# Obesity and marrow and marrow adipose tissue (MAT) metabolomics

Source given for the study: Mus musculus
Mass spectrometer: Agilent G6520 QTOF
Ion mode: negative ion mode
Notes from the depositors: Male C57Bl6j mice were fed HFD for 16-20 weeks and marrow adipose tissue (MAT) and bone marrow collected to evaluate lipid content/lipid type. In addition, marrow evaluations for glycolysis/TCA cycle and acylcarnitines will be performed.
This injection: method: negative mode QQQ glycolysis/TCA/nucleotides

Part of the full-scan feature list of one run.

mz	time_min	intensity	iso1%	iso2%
391.007	16.56	7.2e3	19	28
703.034	16.57	1.8e4	45	-
313.056	16.59	2.2e5	23	18
665.076	16.59	2.9e4	43	35
352.017	16.59	1.4e4	-	-
353.012	16.59	1.1e4	20	-
627.118	16.61	1.8e4	49	43
255.090	16.66	7.6e3	-	-
351.015	16.67	7.8e4	-	-
156.024	16.69	1.8e4	-	-
719.010	16.71	2.5e4	33	-
683.052	16.72	1.2e4	-	-
643.095	16.79	7.7e4	38	24
681.053	16.79	5.8e4	32	-
1033.068	16.81	9.5e3	56	-
995.113	16.84	8.9e3	-	-
367.993	16.86	1.1e4	-	-
734.984	16.87	1.4e4	-	-
164.515	16.87	1.1e4	26	-
973.134	16.89	1.5e4	51	-
1086.999	16.92	7.1e3	-	-
366.990	16.94	8.4e4	-	-
284.035	16.99	1.3e4	-	-
486.064	16.99	8.8e3	-	-
651.086	16.99	8.6e3	-	-
1011.090	17.00	2.0e4	44	28
292.089	17.05	7.0e4	-	-
164.013	17.07	8.7e4	-	-
1049.044	17.10	1.4e4	-	-
291.087	17.12	6.1e5	-	-
662.075	17.14	7.5e3	-	-
330.036	17.15	7.8e4	-	-
494.555	17.15	9.5e3	-	-
990.115	17.19	1.3e4	39	-
663.068	17.19	1.1e4	-	-
697.028	17.20	6.4e4	25	-
494.053	17.20	2.6e4	15	-
513.031	17.20	1.9e4	-	-
661.075	17.20	1.8e4	-	-
670.064	17.20	1.5e4	51	-
293.091	17.20	1.4e4	-	-
1028.068	17.20	7.3e3	53	-
659.574	17.22	1.4e4	-	-
333.027	17.24	1.4e4	-	-
689.044	17.24	7.2e3	38	-
329.034	17.25	6.6e5	-	-
659.073	17.25	2.5e5	23	-
989.112	17.25	3.6e4	-	-
513.532	17.25	6.9e3	20	-
1027.065	17.27	1.9e4	-	-
678.051	17.27	1.2e4	-	-
1065.019	17.27	8.8e3	-	-
505.043	17.30	1.5e4	-	-
331.036	17.32	1.9e4	-	-
524.022	17.37	9.6e3	-	-
674.050	17.52	7.8e3	30	11
344.009	17.54	3.3e4	13	4
677.046	17.55	1.5e4	-	-
699.028	17.55	1.1e4	-	-
679.043	17.55	7.1e3	50	-
347.006	17.57	1.4e5	12	38
695.018	17.57	8.1e3	52	-
117.021	17.59	2.4e4	6	21
384.962	17.59	1.9e4	15	44
175.029	17.59	1.8e4	7	4
368.989	17.59	1.6e4	-	-
353.003	17.59	1.3e4	15	48
133.016	17.60	4.4e4	5	-
137.029	17.60	1.9e4	-	-
115.005	17.60	1.1e4	-	-
147.031	17.62	3.8e4	7	-
118.944	17.88	7.1e3	-	-
291.086	17.90	5.6e4	12	3
134.917	17.90	9.3e3	-	-
252.916	17.97	8.0e3	13	-
389.054	17.98	3.2e4	14	8
216.913	17.98	1.1e4	-	-
232.887	17.98	7.4e3	-	-
59.015	18.15	7.4e3	-	-
329.033	18.18	3.7e4	13	3
351.014	18.18	1.2e4	17	-
366.989	18.18	1.1e4	13	11
346.059	18.35	1.8e4	17	3
361.078	18.35	1.5e4	-	-
112.938	18.46	1.7e4	-	-
329.033	18.61	2.7e4	-	-
329.034	18.71	2.3e4	12	-
329.034	18.94	1.6e4	11	-
329.034	19.09	9.1e3	-	-
291.087	19.28	1.1e5	12	3
216.931	19.28	1.2e4	-	-
232.907	19.28	9.8e3	-	-
176.939	19.28	7.9e3	-	-
174.949	19.28	7.4e3	5	-
347.043	19.43	9.3e3	14	-
351.028	19.62	8.2e3	14	-
329.043	19.64	4.4e4	12	9
313.069	19.64	4.4e4	14	-
643.118	19.64	2.6e4	-	-
659.092	19.66	1.4e4	23	20
627.144	19.81	1.4e4	-	-
292.090	20.06	2.6e5	-	-
621.135	20.06	9.4e4	23	13
643.117	20.07	2.8e4	26	13
627.143	20.09	1.7e4	-	-
607.165	20.11	7.4e3	-	-
291.087	20.17	2.2e6	-	-
605.162	20.17	1.3e5	23	-
273.076	20.17	9.3e3	-	-
293.092	20.19	4.6e4	-	-
247.096	20.19	1.4e4	11	3
187.075	20.19	7.0e3	-	-
248.977	20.50	1.3e4	5	18
191.022	20.52	3.2e5	6	1
283.267	20.52	7.0e3	-	-
111.011	20.54	3.3e4	6	-
405.033	20.54	1.1e4	17	-
291.087	20.60	9.2e4	11	-
313.067	20.60	7.5e3	16	-
129.021	20.65	2.1e4	6	-
173.011	20.65	1.2e4	9	-
291.087	20.69	9.1e4	11	3
329.041	20.69	7.1e3	14	-
255.236	20.75	7.5e3	18	-
291.087	20.92	3.5e4	12	-
191.022	20.93	2.9e4	-	-
291.087	21.05	2.9e4	13	-
191.022	21.05	2.8e4	8	-
426.026	21.53	1.1e4	13	-
172.960	21.70	7.7e3	-	-
232.927	21.71	1.0e4	-	-
343.998	21.71	9.7e3	16	-
59.015	22.53	7.3e3	-	-
283.267	23.44	7.2e3	19	-
59.016	23.57	1.3e4	-	-
232.928	23.77	7.5e3	-	-
59.015	23.87	7.3e3	-	-
172.960	24.03	7.5e3	-	-
232.928	25.28	1.3e4	-	-
286.915	25.28	8.2e3	-	-
232.928	25.44	1.3e4	-	-
172.961	25.44	9.8e3	-	-
286.916	25.58	8.6e3	14	55
232.928	25.59	1.4e4	-	-
172.961	25.59	1.2e4	-	-
286.917	25.92	8.6e3	20	52
172.961	25.94	1.1e4	-	-
232.928	25.96	1.5e4	-	-
232.929	26.31	1.4e4	-	-
172.961	26.31	1.1e4	-	-
286.916	26.31	8.5e3	-	-
286.916	26.42	8.0e3	-	-
172.961	26.54	1.1e4	-	-
286.916	26.54	8.0e3	-	-
232.928	26.56	1.3e4	-	-
248.976	27.22	9.9e3	-	-
